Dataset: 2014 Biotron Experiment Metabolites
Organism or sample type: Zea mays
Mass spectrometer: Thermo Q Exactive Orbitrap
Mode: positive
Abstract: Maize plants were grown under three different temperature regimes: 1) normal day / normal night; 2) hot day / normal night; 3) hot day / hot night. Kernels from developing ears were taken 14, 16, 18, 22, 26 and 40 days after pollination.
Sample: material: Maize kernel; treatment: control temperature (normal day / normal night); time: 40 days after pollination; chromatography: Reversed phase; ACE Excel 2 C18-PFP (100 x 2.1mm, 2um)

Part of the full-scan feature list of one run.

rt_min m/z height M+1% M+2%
8.80 91.0282 6.4e5 - -
8.80 102.0129 1.2e5 - -
8.81 82.0229 4.2e5 - -
8.82 88.0765 9.9e5 - -
8.82 99.0561 6.8e5 - -
8.82 70.0133 3.6e5 - -
8.82 174.9991 1.2e5 - -
8.82 212.1185 2.3e5 - -
8.82 112.5201 8.7e4 - -
8.83 605.1148 5.5e5 - -
8.83 73.5324 1.3e5 - -
8.83 212.1412 8.7e4 - -
8.84 70.0132 3.7e5 - -
8.84 83.5176 1.6e5 - -
8.84 189.0654 1.4e5 - -
8.84 191.1157 1.3e5 - -
8.84 236.1257 1.3e5 - -
8.84 342.5471 1.2e5 32 -
8.84 241.1047 9.8e4 - -
8.85 167.0833 1.0e6 8 -
8.85 606.1182 1.5e5 24 -
8.85 82.0199 1.0e5 - -
8.85 123.5507 9.2e4 - -
8.86 102.0072 2.8e5 - -
8.86 112.5201 8.8e4 - -
8.86 323.2195 8.3e4 - -
8.87 635.1245 7.7e4 50 -
8.87 90.0089 7.2e4 - -
8.89 70.0132 3.4e5 - -
8.89 83.5176 1.6e5 - -
8.89 123.5467 7.3e4 - -
8.89 99.0560 6.8e5 - -
8.90 130.0865 8.6e4 - -
8.90 142.1228 1.1e5 - -
8.91 208.1910 1.4e5 - -
8.91 83.5176 1.7e5 - -
8.91 180.1597 1.3e5 - -
8.91 73.5324 1.2e5 - -
8.91 89.0606 1.0e5 - -
8.92 102.5332 8.9e5 - -
8.92 111.5413 7.4e5 - -
8.92 142.0705 4.3e5 - -
8.92 107.0709 3.2e5 - -
8.92 113.0363 2.0e5 - -
8.92 88.5097 9.4e4 - -
8.92 224.0120 9.3e4 - -
8.92 160.5681 9.1e4 - -
8.92 112.0376 6.9e4 - -
8.92 292.2019 8.5e5 20 -
8.92 897.4525 1.4e5 55 -
8.93 219.6231 5.0e5 33 -
8.93 259.1100 1.2e5 29 -
8.93 123.5504 7.4e4 - -
8.94 103.0508 2.1e5 - -
8.94 112.5201 8.7e4 - -
8.94 70.0133 3.6e5 - -
8.95 91.0282 6.0e5 - -
8.95 140.0548 1.6e5 - -
8.95 577.2992 1.1e5 46 -
8.95 476.1947 9.2e4 37 -
8.95 252.1568 7.1e4 - -
8.95 102.0612 2.8e5 - -
8.95 202.0810 1.2e5 - -
8.95 244.0580 9.1e4 - -
8.95 580.1603 6.9e4 - -
8.96 102.0489 9.2e4 - -
8.96 222.0762 1.0e5 - -
8.96 265.1436 1.0e5 - -
8.97 102.0062 1.8e5 - -
8.97 90.5075 1.7e5 - -
8.99 82.0198 9.0e4 - -
8.99 112.5201 8.1e4 - -
8.99 208.1309 7.1e4 - -
8.99 168.0163 3.3e5 - -
8.99 102.0458 2.8e5 - -
8.99 102.0561 1.2e5 - -
8.99 377.6515 7.9e4 - -
9.00 70.0132 3.6e5 - -
9.00 490.2317 3.3e5 - -
9.01 468.2494 4.0e5 30 -
9.01 95.0446 3.2e5 - -
9.01 82.0229 4.3e5 - -
9.01 83.5176 1.4e5 - -
9.02 111.5372 3.8e5 - -
9.02 491.2347 8.0e4 - -
9.02 112.5201 7.9e4 - -
9.04 91.0247 8.2e4 - -
9.04 271.1152 7.1e4 - -
9.04 90.0089 7.9e4 - -
9.05 253.1776 1.6e5 - -
9.05 623.1246 7.5e4 - -
9.05 331.0395 1.3e5 28 -
9.06 217.1074 2.9e5 11 -
9.06 169.0574 1.4e5 - -
9.06 285.1311 7.4e4 - -
9.07 119.0257 9.4e4 - -
9.08 206.1152 3.8e5 12 -
9.08 184.1334 1.9e5 13 -
9.08 153.0548 1.1e5 - -
9.08 90.0089 7.0e4 - -
9.08 102.0455 2.9e5 - -
9.08 331.2095 1.2e5 - -
9.10 73.5324 1.2e5 - -
9.10 102.0081 2.8e5 - -
9.10 82.0198 7.5e4 - -
9.11 139.0182 9.6e5 5 -
9.11 91.0282 5.6e5 - -
9.11 179.0639 7.2e4 - -
9.12 70.0132 3.6e5 - -
9.12 321.1312 1.7e5 21 -
9.12 221.6093 7.1e4 32 -
9.13 103.0322 5.0e5 - -
9.13 129.1278 1.9e5 12 -
9.13 91.0252 9.4e4 - -
9.13 112.5201 9.1e4 - -
9.13 122.5833 7.7e4 - -
9.14 90.0089 8.4e4 - -
9.15 72.0817 3.0e5 - -
9.15 91.0282 5.6e5 - -
9.16 70.0132 2.9e5 - -
9.16 102.0565 1.1e5 - -
9.19 83.5176 1.5e5 - -
9.19 207.0652 1.5e5 - -
9.19 269.5833 9.6e4 27 -
9.19 369.1179 7.0e4 - -
9.20 73.5325 1.3e5 - -
9.20 122.5124 7.4e4 - -
9.21 90.5075 1.7e5 - -
9.21 481.1683 1.4e5 24 -
9.21 109.0231 8.8e5 - -
9.21 102.0617 3.1e5 - -
9.21 91.0252 1.2e5 - -
9.21 145.1225 1.0e5 - -
9.22 551.1034 1.7e5 27 -
9.22 102.0567 1.1e5 - -
9.22 146.4997 9.7e4 - -
9.22 91.5052 7.2e4 - -
9.23 70.0132 3.5e5 - -
9.23 315.5422 2.0e5 28 -
9.23 102.0130 1.3e5 - -
9.23 83.5176 1.4e5 - -
9.23 112.5201 8.4e4 - -
9.24 102.0231 2.9e5 - -
9.25 102.0119 1.1e5 - -
9.26 82.0198 8.7e4 - -
9.28 225.0757 1.6e5 18 -
9.28 73.5324 1.3e5 - -
9.28 102.0562 1.2e5 - -
9.28 83.5176 1.5e5 - -
9.28 263.1254 8.7e4 - -
9.28 91.0252 8.6e4 - -
9.29 102.0457 3.1e5 - -
9.29 177.1276 8.1e4 - -
9.29 122.5625 8.0e4 - -
9.29 110.0082 6.8e4 - -
9.30 90.0089 7.2e4 - -
9.30 195.0654 1.6e5 14 -
9.30 112.5201 1.0e5 - -
9.31 102.0073 3.0e5 - -
9.31 102.0061 1.5e5 - -
9.32 120.0449 7.8e4 - -
9.33 70.0132 3.1e5 - -
9.33 269.1357 2.5e5 18 -
9.33 199.1305 1.2e5 - -
9.34 155.0598 6.1e5 12 -
9.34 175.5732 2.5e5 17 -
9.34 91.0252 1.1e5 - -
9.35 91.0282 5.6e5 - -
9.35 102.0232 2.6e5 - -
9.35 127.1120 8.5e4 - -
9.35 102.0457 3.3e5 - -
9.36 208.1310 3.0e5 14 -
9.36 102.0579 8.5e4 - -
9.36 82.0198 9.5e4 - -
9.37 102.0568 1.1e5 - -
9.37 112.5201 8.7e4 - -
9.40 186.1489 1.9e5 - -
9.41 90.0088 7.7e4 - -
9.41 102.0119 1.1e5 - -
9.41 82.0197 8.2e4 - -
9.43 70.0132 3.2e5 - -
9.44 73.5324 1.3e5 - -
9.44 83.5176 1.5e5 - -
9.44 279.1567 7.6e4 - -
9.46 123.5507 9.6e4 - -
9.46 102.0556 9.4e4 - -
9.46 90.0089 7.4e4 - -
9.46 91.0281 5.5e5 - -
9.46 102.0618 3.0e5 - -
9.46 183.0784 9.6e4 - -
9.49 70.0133 2.7e5 - -
9.49 132.0354 7.1e4 - -
9.49 191.1278 1.7e5 - -
9.49 250.1417 1.4e5 - -
9.50 82.0229 4.0e5 - -
9.50 83.5176 1.3e5 - -
9.50 101.0608 9.3e4 - -
9.50 146.4997 8.2e4 - -
9.51 266.1728 8.2e4 - -
9.52 251.1617 8.6e5 15 -
9.53 70.0132 3.2e5 - -
9.53 211.1693 2.0e5 17 -
9.53 82.0198 1.1e5 - -
9.53 91.0252 9.1e4 - -
9.54 102.0564 1.2e5 - -
9.55 91.0282 5.0e5 - -
9.55 82.0199 8.3e4 - -
9.56 99.0145 1.3e5 - -
9.56 83.0602 8.5e4 - -
9.56 213.1100 6.2e5 10 -
9.56 102.0082 2.3e5 - -
9.56 112.5200 8.1e4 - -
9.57 83.5176 1.5e5 - -
9.58 90.0088 7.9e4 - -
9.59 102.0618 3.1e5 - -
9.59 103.0375 2.5e5 - -
9.59 216.1598 1.4e5 - -
9.59 198.1489 1.0e5 - -
9.59 224.1623 7.8e4 - -
9.60 70.0132 3.3e5 - -
9.60 202.1803 1.0e5 - -
9.60 82.0229 3.6e5 - -
9.60 102.0128 1.2e5 - -
9.60 233.0990 1.2e5 21 -
9.60 195.1382 1.0e5 - -
9.61 83.5175 1.2e5 - -
9.61 212.5859 9.9e4 - -
9.62 389.2509 7.8e4 - -
9.62 102.0063 2.2e5 - -
9.62 147.0623 9.0e4 - -
9.62 112.5201 8.1e4 - -
9.62 123.5466 6.8e4 - -
9.64 102.0618 2.9e5 - -
9.64 208.0606 1.2e5 - -
9.64 123.5507 8.6e4 - -
9.64 70.0132 3.1e5 - -
9.64 165.0418 1.8e5 - -
9.64 141.0718 1.7e5 - -
9.66 91.0281 5.1e5 - -
9.67 89.5072 1.0e6 - -
9.67 102.0459 2.5e5 - -
9.67 242.1307 8.5e4 - -
9.68 102.0568 9.7e4 - -
9.68 132.0353 7.6e4 - -
9.68 102.0074 2.8e5 - -
9.68 102.0233 2.7e5 - -
9.69 123.5465 8.3e4 - -
9.71 81.5182 5.0e5 - -
9.71 82.0229 3.8e5 - -
9.71 352.1026 8.0e4 - -
9.71 102.0498 7.2e4 - -
9.71 102.0181 7.2e4 - -
9.72 83.5176 1.4e5 - -
9.73 91.0282 4.8e5 - -
9.73 102.0456 3.2e5 - -
9.73 82.0198 1.0e5 - -
9.73 122.5622 7.7e4 - -
9.74 89.5072 1.0e6 - -
9.74 102.0063 2.1e5 - -
9.74 204.0870 9.2e4 - -
9.74 112.5201 7.5e4 - -
9.76 102.0617 2.9e5 - -
9.76 70.0132 3.1e5 - -
9.76 403.1631 9.5e4 33 -
9.76 112.5201 8.9e4 - -
9.77 102.0070 2.9e5 - -
9.77 265.1884 1.1e5 - -
9.78 102.0622 2.9e5 - -
9.78 73.5324 1.2e5 - -
9.79 109.5223 6.1e5 - -
9.79 82.0228 3.8e5 - -
9.79 70.0132 2.9e5 - -
9.79 102.0457 2.2e5 - -
9.79 102.0557 1.2e5 - -
9.80 220.1309 5.3e5 14 -
9.80 198.1489 2.1e5 18 -
9.81 90.0089 7.8e4 - -
9.81 102.0121 1.3e5 - -
9.82 102.0608 2.2e5 - -
9.82 112.5200 9.1e4 - -
9.82 156.0680 7.9e4 - -
9.83 70.0132 2.8e5 - -
9.83 167.5758 3.0e5 19 -
9.84 82.0229 4.0e5 - -
9.84 411.0819 1.4e5 - -
9.85 147.0624 4.9e5 - -
9.85 102.0231 2.5e5 - -
9.85 433.1734 2.4e5 31 -
9.85 89.5073 1.0e6 - -
9.85 102.0561 1.2e5 - -
9.86 146.0602 8.5e4 - -
9.88 233.0788 6.5e5 13 -
9.88 149.0600 1.4e5 - -
9.88 211.0966 1.3e5 - -
9.89 167.1181 2.0e5 - -
9.89 166.0521 1.1e5 - -
9.89 102.0128 1.4e5 - -
9.90 70.0133 2.6e5 - -
9.90 147.5642 7.4e4 - -
9.91 102.0076 3.0e5 - -
9.91 102.0564 1.2e5 - -
9.91 91.0252 8.1e4 - -
9.92 463.1849 2.5e5 30 -
9.93 99.0145 1.3e5 - -
9.94 403.1629 5.5e5 24 -
9.94 381.1800 1.2e5 20 -
9.94 103.5324 1.0e5 - -
9.94 83.5176 1.3e5 - -
9.95 70.0132 2.6e5 - -
9.95 102.0068 2.9e5 - -
9.95 112.5202 1.0e5 - -
9.96 91.0282 4.8e5 - -
9.96 176.0707 4.8e5 11 -
9.96 102.0621 2.9e5 - -
9.97 102.0456 2.9e5 - -
9.97 70.0132 2.6e5 - -
9.99 162.0677 8.5e4 - -
10.00 82.0228 3.6e5 - -
10.00 83.5176 1.4e5 - -
10.00 70.0132 2.8e5 - -
10.00 91.0251 1.0e5 - -
10.01 132.0354 7.6e4 - -
10.01 433.1745 9.9e5 25 4
10.01 411.1922 2.4e5 28 -
10.01 102.0127 1.3e5 - -
10.02 266.0992 6.9e4 - -
10.03 106.0294 1.8e5 - -
10.03 73.5324 1.1e5 - -
10.03 122.5329 7.6e4 - -
10.03 82.0229 3.4e5 - -
10.03 70.0132 2.8e5 - -
10.03 154.0135 1.8e5 - -
10.05 102.0623 2.7e5 - -
10.05 102.0233 3.0e5 - -
10.08 463.1850 8.0e5 29 5
10.08 152.0166 9.4e4 - -
10.08 209.0429 7.3e4 - -
10.09 441.2031 2.4e5 29 -
10.09 112.5201 8.2e4 - -
10.09 122.5623 7.6e4 - -
10.09 82.0195 1.0e5 - -
10.10 70.0133 2.7e5 - -
10.12 264.1571 1.7e5 - -
10.13 145.0650 7.1e4 - -
10.13 222.1467 4.9e5 - -
10.13 200.1648 3.8e5 13 -
10.13 83.5176 1.6e5 - -
10.13 112.5201 8.3e4 - -
10.13 90.0088 7.2e4 - -
10.14 122.5125 7.5e4 - -
10.14 82.0228 3.7e5 - -
10.14 123.5507 1.0e5 - -
10.15 91.0281 4.1e5 - -
10.15 94.5462 3.0e5 - -
10.15 73.5324 1.2e5 - -
10.15 180.0445 1.0e5 - -
10.15 82.0198 8.9e4 - -
10.15 252.1570 6.9e4 - -
10.15 70.0133 2.7e5 - -
10.15 230.1754 2.1e5 15 -
10.15 212.1646 1.3e5 - -
10.15 125.0456 6.9e4 - -
10.16 123.5466 9.6e4 - -
10.17 169.1226 1.2e5 - -
10.17 102.0230 2.3e5 - -
10.18 102.0614 2.9e5 - -
10.18 112.5201 7.4e4 - -
10.19 70.0132 2.6e5 - -
10.19 216.1960 2.0e5 - -
10.19 83.5176 1.3e5 - -
10.19 151.1118 1.2e5 - -
10.20 238.1780 1.6e5 - -
10.21 102.0062 1.6e5 - -
10.21 73.5324 1.2e5 - -
10.21 102.0071 2.9e5 - -
10.21 102.0459 2.9e5 - -
10.21 122.5622 7.1e4 - -
10.22 83.5175 1.3e5 - -
10.23 91.0251 8.7e4 - -
10.23 427.2668 6.9e4 - -
10.24 122.5438 8.4e4 - -
10.24 132.0354 6.9e4 - -
10.24 102.0616 2.8e5 - -
10.25 102.0193 8.6e4 - -
10.26 83.5176 1.5e5 - -
10.27 99.0560 7.0e5 - -
10.27 90.5075 1.6e5 - -
10.27 124.5440 4.5e5 - -
10.27 70.0132 2.5e5 - -
10.28 315.1133 8.3e4 - -
10.28 91.0282 4.4e5 - -
10.28 109.5246 7.6e4 - -
10.28 326.2323 6.8e4 - -
10.29 102.0563 1.2e5 - -
10.29 219.1469 1.1e5 - -
10.30 102.0234 2.8e5 - -
10.30 153.0625 1.3e5 - -
10.30 73.5324 1.3e5 - -
10.30 99.0145 9.8e4 - -
10.30 112.5202 9.3e4 - -
